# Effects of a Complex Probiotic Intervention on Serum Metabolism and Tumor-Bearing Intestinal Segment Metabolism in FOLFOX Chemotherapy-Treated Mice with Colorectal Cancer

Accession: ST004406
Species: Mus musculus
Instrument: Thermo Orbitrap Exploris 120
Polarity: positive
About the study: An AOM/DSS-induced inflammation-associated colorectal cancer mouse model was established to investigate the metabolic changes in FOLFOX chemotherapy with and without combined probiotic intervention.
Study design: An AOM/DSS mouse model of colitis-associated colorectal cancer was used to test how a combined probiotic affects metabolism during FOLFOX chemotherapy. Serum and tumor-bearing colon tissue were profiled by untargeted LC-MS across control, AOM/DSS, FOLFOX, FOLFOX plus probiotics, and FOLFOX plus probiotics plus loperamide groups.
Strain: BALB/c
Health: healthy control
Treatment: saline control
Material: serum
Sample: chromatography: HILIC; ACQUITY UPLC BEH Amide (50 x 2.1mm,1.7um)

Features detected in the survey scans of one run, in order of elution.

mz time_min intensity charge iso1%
359.219 0.43 1.5e6 - -
233.092 0.43 7.2e5 - -
326.149 0.43 7.2e5 - -
329.139 0.43 6.5e5 - -
270.191 0.43 5.5e5 - -
874.545 0.43 5.0e5 - -
205.097 0.43 2.6e5 - -
176.071 0.43 2.2e5 - -
281.175 0.44 3.2e6 - -
290.269 0.44 3.1e6 - -
102.128 0.44 2.9e6 - -
354.264 0.44 2.3e6 - -
755.619 0.44 1.2e6 - -
402.248 0.44 1.1e6 - -
382.295 0.44 9.3e5 - -
792.552 0.44 9.1e5 - -
207.076 0.44 8.3e5 - -
145.076 0.44 6.8e5 - -
794.566 0.44 4.2e5 - -
380.280 0.44 3.7e5 - -
722.555 0.46 2.4e6 - -
535.035 0.46 2.4e6 - -
233.079 0.46 1.3e6 - -
744.553 0.46 1.2e6 - -
212.149 0.46 1.1e6 - -
133.086 0.46 9.0e5 - -
990.703 0.46 7.8e5 1 50
86.096 0.46 6.6e5 - -
835.664 0.46 4.5e5 - -
177.112 0.46 3.2e5 - -
89.738 0.46 1.9e5 - -
239.149 0.47 2.5e6 - -
90.067 0.47 1.4e6 - -
89.060 0.47 1.3e6 - -
170.071 0.47 1.0e6 - -
173.078 0.47 8.8e5 - -
256.175 0.47 8.1e5 - -
193.122 0.47 8.1e5 - -
168.123 0.47 7.0e5 - -
581.239 0.47 5.7e5 - -
275.125 0.47 5.5e5 - -
261.131 0.47 5.3e5 - -
118.086 0.47 4.5e5 - -
283.175 0.48 3.2e6 - -
300.202 0.48 2.5e6 1 15
299.149 0.48 2.4e6 - -
450.379 0.48 2.3e6 - -
689.559 0.48 1.8e6 1 49
321.131 0.48 1.7e6 - -
344.207 0.48 1.4e6 - -
165.076 0.48 1.1e6 - -
337.235 0.48 1.1e6 - -
337.105 0.48 1.1e6 - -
78.175 0.48 1.1e6 - -
431.315 0.48 8.9e5 - -
331.155 0.48 7.8e5 - -
306.264 0.48 6.5e5 - -
135.080 0.48 6.0e5 - -
731.607 0.49 2.9e6 1 42
701.558 0.49 2.8e6 1 41
799.670 0.49 2.5e6 - -
785.653 0.49 2.4e6 1 59
729.592 0.49 1.8e6 - -
398.290 0.49 1.2e6 - -
298.274 0.49 1.1e6 - -
279.232 0.49 1.1e6 - -
280.263 0.49 1.1e6 - -
90.410 0.49 6.6e5 - -
370.259 0.49 6.5e5 - -
801.673 0.49 4.6e5 - -
375.214 0.49 4.1e5 - -
297.242 0.49 4.1e5 - -
90.186 0.49 3.6e5 - -
675.544 0.49 3.4e5 - -
90.521 0.49 3.1e5 - -
822.596 0.49 2.9e5 - -
836.665 0.49 2.7e5 - -
90.297 0.49 1.8e5 - -
327.201 0.50 3.0e6 1 17
494.405 0.50 8.4e5 - -
335.221 0.50 7.4e5 - -
185.128 0.50 4.8e5 - -
365.157 0.50 4.6e5 - -
149.071 0.50 3.7e5 - -
579.498 0.50 3.3e5 - -
372.259 0.50 3.3e5 - -
575.466 0.50 3.0e5 - -
759.623 0.50 2.9e5 - -
727.576 0.50 2.8e5 - -
245.059 0.50 2.2e5 - -
612.519 0.50 2.2e5 - -
920.584 0.50 2.0e5 - -
718.580 0.51 1.8e6 1 42
371.227 0.51 1.1e6 - -
130.086 0.51 1.1e6 - -
786.526 0.51 7.7e5 1 43
135.044 0.51 3.0e5 - -
90.179 0.52 1.8e6 - -
251.128 0.52 9.5e5 - -
111.055 0.52 8.7e5 - -
757.625 0.52 8.3e5 - -
188.967 0.52 7.2e5 - -
108.056 0.52 5.8e5 - -
792.553 0.52 5.6e5 - -
409.183 0.52 5.0e5 - -
559.472 0.52 3.9e5 - -
577.483 0.52 3.8e5 - -
714.550 0.52 3.3e5 - -
760.492 0.52 2.3e5 - -
716.566 0.53 2.3e6 1 40
344.189 0.53 2.1e6 - -
84.510 0.53 1.8e6 - -
86.060 0.53 1.4e6 - -
720.590 0.53 5.7e5 - -
116.070 0.53 5.3e5 - -
177.066 0.53 5.0e5 - -
125.071 0.53 5.0e5 - -
415.254 0.53 4.6e5 - -
140.118 0.53 4.4e5 - -
561.488 0.53 4.3e5 - -
453.209 0.53 3.5e5 - -
742.536 0.53 3.0e5 - -
130.159 0.53 2.9e5 - -
158.012 0.53 2.8e5 - -
81.619 0.53 2.5e5 - -
902.699 0.54 3.2e6 1 54
844.620 0.54 3.1e6 1 56
900.683 0.54 2.6e6 1 52
918.695 0.54 1.0e6 - -
182.048 0.54 6.8e5 - -
181.028 0.54 3.4e5 - -
101.071 0.54 2.2e5 - -
89.730 0.55 3.1e6 - -
90.957 0.55 2.6e6 - -
802.574 0.55 1.6e6 - -
892.678 0.55 1.5e6 - -
842.605 0.55 8.6e5 - -
781.630 0.55 7.6e5 - -
140.002 0.55 5.2e5 - -
88.290 0.57 2.7e6 - -
85.175 0.57 2.7e6 - -
92.957 0.57 2.3e6 - -
764.558 0.57 1.9e6 1 56
91.624 0.57 1.8e6 - -
870.692 0.57 1.4e6 1 67
92.286 0.57 1.3e6 - -
88.514 0.57 1.3e6 - -
88.177 0.57 8.3e5 - -
846.533 0.58 2.9e6 1 35
88.510 0.58 2.8e6 - -
85.399 0.58 2.0e6 - -
842.662 0.58 1.7e6 - -
564.359 0.58 1.6e6 - -
801.655 0.58 1.5e6 - -
802.670 0.58 1.4e6 - -
202.652 0.58 1.1e6 - -
745.631 0.58 5.7e5 - -
90.403 0.59 2.1e6 - -
774.637 0.59 1.8e6 - -
87.736 0.59 1.4e6 - -
195.644 0.59 1.1e6 - -
302.305 0.59 8.3e5 - -
88.958 0.60 2.1e6 - -
85.955 0.61 1.5e6 - -
82.957 0.61 7.9e5 - -
718.574 0.62 2.9e6 1 52
87.398 0.62 2.9e6 - -
728.562 0.62 2.5e6 1 44
86.728 0.62 1.9e6 - -
784.078 0.62 1.5e6 1 58
828.612 0.62 1.2e6 - -
740.560 0.62 1.2e6 - -
193.098 0.62 1.1e6 - -
196.652 0.62 1.1e6 - -
189.894 0.62 8.6e5 - -
792.634 0.62 8.3e5 - -
193.227 0.62 5.5e5 - -
84.733 0.63 2.8e6 - -
726.538 0.63 2.5e6 1 45
189.645 0.63 2.2e6 2 40
771.066 0.63 1.9e6 - -
700.526 0.63 1.8e6 - -
189.767 0.63 1.6e6 - -
84.062 0.63 1.4e6 - -
82.729 0.63 1.0e6 - -
777.607 0.63 1.0e6 - -
81.395 0.63 8.2e5 - -
86.840 0.63 8.2e5 - -
608.387 0.63 8.1e5 - -
190.019 0.63 8.1e5 - -
764.524 0.65 8.8e5 - -
74.060 0.65 6.9e5 - -
702.539 0.67 2.4e6 - -
718.538 0.67 1.5e6 1 48
428.778 0.67 9.5e5 - -
398.761 0.67 9.4e5 2 44
706.574 0.67 7.1e5 - -
520.332 0.67 6.9e5 - -
652.407 0.67 4.2e5 - -
266.186 0.68 2.1e6 - -
701.561 0.68 6.4e5 - -
174.074 0.68 4.6e5 - -
826.597 0.69 1.7e6 1 46
150.058 0.69 1.3e6 - -
822.602 0.69 1.3e6 - -
716.523 0.69 1.3e6 - -
772.532 0.69 1.2e6 1 46
689.559 0.69 8.5e5 1 24
838.629 0.69 7.5e5 - -
529.529 0.69 7.2e5 - -
799.672 0.69 7.1e5 - -
840.652 0.69 6.4e5 - -
429.373 0.69 5.5e5 - -
270.315 0.69 5.5e5 - -
342.337 0.69 4.4e5 - -
258.279 0.69 3.7e5 - -
784.493 0.69 3.6e5 - -
86.060 0.70 2.4e6 - -
836.548 0.70 1.6e6 1 41
99.055 0.70 7.6e5 - -
573.554 0.70 5.0e5 - -
864.574 0.70 4.5e5 - -
366.336 0.70 4.4e5 - -
274.274 0.71 1.4e6 1 15
866.624 0.71 8.2e5 1 56
172.087 0.71 8.1e5 - -
279.083 0.71 7.1e5 - -
848.557 0.71 6.0e5 - -
731.610 0.71 4.2e5 - -
72.081 0.71 4.1e5 - -
212.118 0.71 4.1e5 - -
252.126 0.71 3.6e5 - -
870.653 0.71 3.5e5 - -
627.534 0.71 3.4e5 - -
830.567 0.71 3.4e5 - -
828.554 0.71 3.3e5 - -
570.458 0.71 3.1e5 - -
205.118 0.71 3.0e5 - -
113.071 0.71 2.6e5 - -
344.228 0.71 2.5e5 - -
845.533 0.71 2.4e5 - -
279.093 0.71 1.6e5 - -
88.051 0.71 1.4e5 - -
96.044 0.71 1.4e5 - -
86.096 0.72 1.2e6 - -
286.101 0.72 1.0e6 - -
158.060 0.72 8.6e5 - -
804.607 0.72 7.7e5 - -
99.092 0.72 7.7e5 - -
125.071 0.72 7.3e5 - -
83.060 0.72 7.0e5 - -
90.091 0.72 6.4e5 - -
795.570 0.72 6.1e5 - -
149.071 0.72 4.0e5 - -
242.284 0.72 3.9e5 - -
252.159 0.72 3.7e5 - -
81.045 0.72 3.0e5 - -
97.076 0.72 2.8e5 - -
318.300 0.72 2.5e5 - -
797.626 0.72 2.4e5 - -
236.164 0.72 2.3e5 - -
281.173 0.72 2.2e5 - -
199.108 0.72 1.8e5 - -
517.331 0.72 1.6e5 - -
171.092 0.73 1.1e6 1 14
178.071 0.73 9.1e5 - -
842.625 0.73 8.8e5 1 43
394.295 0.73 6.6e5 - -
170.071 0.73 6.5e5 - -
191.082 0.73 5.6e5 - -
146.060 0.73 4.9e5 - -
500.305 0.73 4.1e5 1 38
793.555 0.73 3.7e5 - -
242.113 0.73 3.1e5 - -
191.023 0.73 2.8e5 - -
101.071 0.73 2.0e5 - -
920.587 0.73 1.9e5 - -
345.135 0.73 1.9e5 - -
313.183 0.73 1.6e5 - -
244.263 0.73 1.4e5 - -
802.591 0.74 1.5e6 - -
226.180 0.74 1.1e6 - -
244.191 0.74 8.4e5 - -
246.134 0.74 6.7e5 - -
272.186 0.74 5.4e5 - -
137.071 0.74 3.2e5 - -
122.071 0.74 3.0e5 - -
189.066 0.74 2.9e5 - -
208.133 0.74 2.8e5 - -
199.181 0.74 2.5e5 - -
712.454 0.74 2.3e5 - -
223.169 0.74 1.9e5 - -
758.222 0.74 1.9e5 - -
805.589 0.74 1.8e5 - -
175.087 0.75 1.4e6 - -
770.483 0.75 6.7e5 1 46
130.086 0.75 6.5e5 - -
154.053 0.75 5.9e5 - -
791.636 0.75 5.6e5 - -
279.159 0.75 5.5e5 - -
170.079 0.75 5.2e5 - -
167.082 0.75 4.3e5 - -
306.124 0.75 4.3e5 - -
140.082 0.75 4.1e5 - -
85.076 0.75 3.9e5 - -
300.290 0.75 3.7e5 - -
234.149 0.75 2.9e5 - -
805.618 0.75 2.8e5 - -
84.044 0.75 2.8e5 - -
475.283 0.75 2.6e5 - -
150.055 0.75 2.5e5 - -
143.034 0.75 2.3e5 - -
144.102 0.75 1.7e5 - -
465.285 0.75 1.7e5 - -
167.074 0.75 1.7e5 - -
714.468 0.75 1.7e5 - -
464.283 0.75 1.6e5 - -
303.124 0.75 1.5e5 - -
883.516 0.75 1.5e5 - -
538.446 0.75 1.4e5 - -
309.124 0.75 1.3e5 - -
136.062 0.75 1.2e5 - -
181.108 0.75 1.2e5 - -
111.055 0.77 1.9e6 - -
108.056 0.77 9.5e5 - -
167.093 0.77 7.3e5 - -
902.577 0.77 6.8e5 - -
177.066 0.77 4.9e5 - -
148.060 0.77 4.3e5 - -
207.076 0.77 3.8e5 - -
147.055 0.77 3.4e5 - -
219.077 0.77 3.2e5 - -
881.505 0.77 3.1e5 - -
174.079 0.77 2.6e5 - -
521.420 0.77 2.3e5 - -
904.587 0.77 2.1e5 - -
110.071 0.77 1.8e5 - -
577.482 0.77 1.8e5 - -
228.196 0.77 1.6e5 - -
897.475 0.77 1.6e5 - -
337.274 0.77 1.6e5 - -
503.410 0.77 1.5e5 - -
766.538 0.78 8.1e5 - -
181.097 0.78 3.6e5 - -
245.095 0.78 2.8e5 - -
132.102 0.78 2.8e5 - -
129.102 0.78 1.3e5 - -
867.542 0.78 1.1e5 - -
162.076 0.78 1.0e5 - -
511.303 0.79 3.2e5 - -
157.076 0.79 2.4e5 - -
72.044 0.79 2.3e5 - -
344.316 0.79 2.1e5 - -
176.071 0.79 1.2e5 - -
242.175 0.80 5.0e5 - -
221.092 0.80 4.3e5 - -
865.529 0.80 2.4e5 - -
909.535 0.80 1.9e5 - -
141.102 0.80 1.5e5 - -
146.081 0.80 1.4e5 - -
801.682 0.80 1.1e5 - -
187.032 0.80 9.0e4 - -
776.581 0.81 1.9e6 1 48
774.564 0.81 1.0e6 1 46
192.048 0.81 6.4e5 - -
767.541 0.81 4.2e5 - -
282.120 0.81 3.8e5 - -
209.074 0.81 3.5e5 - -
339.214 0.81 3.0e5 - -
118.086 0.81 2.8e5 - -
100.039 0.81 2.8e5 - -
121.032 0.81 2.4e5 - -
790.558 0.81 2.3e5 - -
139.050 0.81 2.2e5 - -
496.421 0.81 1.9e5 - -
204.066 0.81 1.9e5 - -
270.113 0.81 1.7e5 - -
195.069 0.81 1.5e5 - -
893.562 0.81 1.4e5 - -
501.395 0.81 1.4e5 - -
142.050 0.81 1.3e5 - -
232.118 0.81 1.2e5 - -
353.161 0.81 1.2e5 - -
124.087 0.81 1.2e5 - -
561.489 0.81 1.1e5 - -
829.557 0.81 1.0e5 - -
219.095 0.82 4.3e5 - -
447.311 0.82 2.6e5 - -
372.274 0.82 2.1e5 - -
173.067 0.82 2.0e5 - -
289.031 0.82 1.3e5 - -
678.470 0.82 1.2e5 - -
385.306 0.82 1.2e5 - -
568.341 0.82 1.0e5 - -
416.301 0.83 2.3e5 - -
308.139 0.83 2.1e5 - -
772.496 0.83 1.8e5 - -
331.190 0.83 1.8e5 - -
377.269 0.83 1.6e5 - -
159.063 0.83 9.7e4 - -
